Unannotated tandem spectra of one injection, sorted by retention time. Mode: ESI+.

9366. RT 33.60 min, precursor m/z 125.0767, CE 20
125.0745 | 1.00

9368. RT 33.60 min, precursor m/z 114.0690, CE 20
114.0704 | 1.00
70.0691 | 0.68

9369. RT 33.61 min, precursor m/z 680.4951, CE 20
663.4644 | 1.00
664.4658 | 0.52
607.4038 | 0.22
665.4742 | 0.15
608.4078 | 0.09

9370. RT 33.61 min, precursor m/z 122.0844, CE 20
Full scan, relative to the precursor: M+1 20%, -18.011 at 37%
122.1010 | 1.00

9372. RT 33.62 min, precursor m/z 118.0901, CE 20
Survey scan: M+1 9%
72.0840 | 1.00

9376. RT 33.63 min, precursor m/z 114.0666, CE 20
70.0678 | 1.00

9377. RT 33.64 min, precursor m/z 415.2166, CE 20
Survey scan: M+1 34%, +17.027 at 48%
119.0892 | 1.00

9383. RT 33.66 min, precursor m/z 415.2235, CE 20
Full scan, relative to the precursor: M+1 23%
119.0898 | 1.00

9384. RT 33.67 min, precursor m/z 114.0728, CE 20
114.0708 | 1.00
70.0684 | 0.52

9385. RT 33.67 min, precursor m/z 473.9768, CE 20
464.9652 | 1.00

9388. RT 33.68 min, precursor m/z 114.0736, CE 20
114.0698 | 1.00
70.0686 | 0.60

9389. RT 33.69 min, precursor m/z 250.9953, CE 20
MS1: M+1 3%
223.9812 | 1.00
241.9933 | 0.99
196.9709 | 0.72
250.9939 | 0.50

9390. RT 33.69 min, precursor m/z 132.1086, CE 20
86.0999 | 1.00

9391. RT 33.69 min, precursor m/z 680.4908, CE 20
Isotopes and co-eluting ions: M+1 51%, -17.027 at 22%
663.4640 | 1.00
664.4678 | 0.47
607.4050 | 0.23
665.4675 | 0.09

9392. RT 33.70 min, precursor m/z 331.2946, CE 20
91.0579 | 1.00
149.0272 | 0.54

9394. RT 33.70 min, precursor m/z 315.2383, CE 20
91.0574 | 1.00
315.2393 | 0.41
149.0282 | 0.31

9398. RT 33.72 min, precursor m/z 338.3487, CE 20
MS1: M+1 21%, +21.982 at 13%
338.3488 | 1.00
90.0593 | 0.84

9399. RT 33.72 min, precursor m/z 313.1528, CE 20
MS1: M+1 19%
91.0575 | 1.00
149.0283 | 0.27
311.2074 | 0.24

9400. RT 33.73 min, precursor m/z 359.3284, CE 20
163.0792 | 1.00

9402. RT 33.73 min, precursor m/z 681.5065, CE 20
663.4627 | 1.00
664.4662 | 0.48
607.3997 | 0.17
665.4712 | 0.15

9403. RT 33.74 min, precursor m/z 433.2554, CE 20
119.0894 | 1.00
415.2188 | 0.46
135.0855 | 0.45
120.0930 | 0.14

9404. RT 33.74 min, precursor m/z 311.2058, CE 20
91.0578 | 1.00
311.2065 | 0.74
149.0275 | 0.40
223.1169 | 0.28

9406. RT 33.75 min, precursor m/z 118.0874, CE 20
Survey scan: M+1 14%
72.0839 | 1.00

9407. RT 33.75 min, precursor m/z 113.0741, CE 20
70.0683 | 1.00

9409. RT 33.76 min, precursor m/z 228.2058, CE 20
95.0887 | 1.00
109.1048 | 0.89
81.0739 | 0.86

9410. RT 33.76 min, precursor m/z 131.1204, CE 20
86.0998 | 1.00
89.0741 | 0.43

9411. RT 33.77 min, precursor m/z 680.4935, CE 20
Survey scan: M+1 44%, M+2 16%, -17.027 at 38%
663.4633 | 1.00
664.4658 | 0.50
607.4008 | 0.20
665.4665 | 0.12

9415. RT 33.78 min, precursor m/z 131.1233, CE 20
86.0998 | 1.00
131.1223 | 0.31

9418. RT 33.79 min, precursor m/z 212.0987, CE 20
212.0997 | 1.00

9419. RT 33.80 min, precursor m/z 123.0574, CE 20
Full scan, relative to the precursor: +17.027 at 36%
122.1009 | 1.00

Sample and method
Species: Homo sapiens
Instrument: Bruker Impact II QqTOF
Run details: material: serum; clinical group: decompensated NAFLD-related cirrhosis; method: HILIC; SeQuant ZIC-pHILIC Column; Bruker Impact II QqTOF; chromatography: HILIC; SeQuant ZIC-pHILIC Column
Dataset: Cirrhosis-related metabolomics study
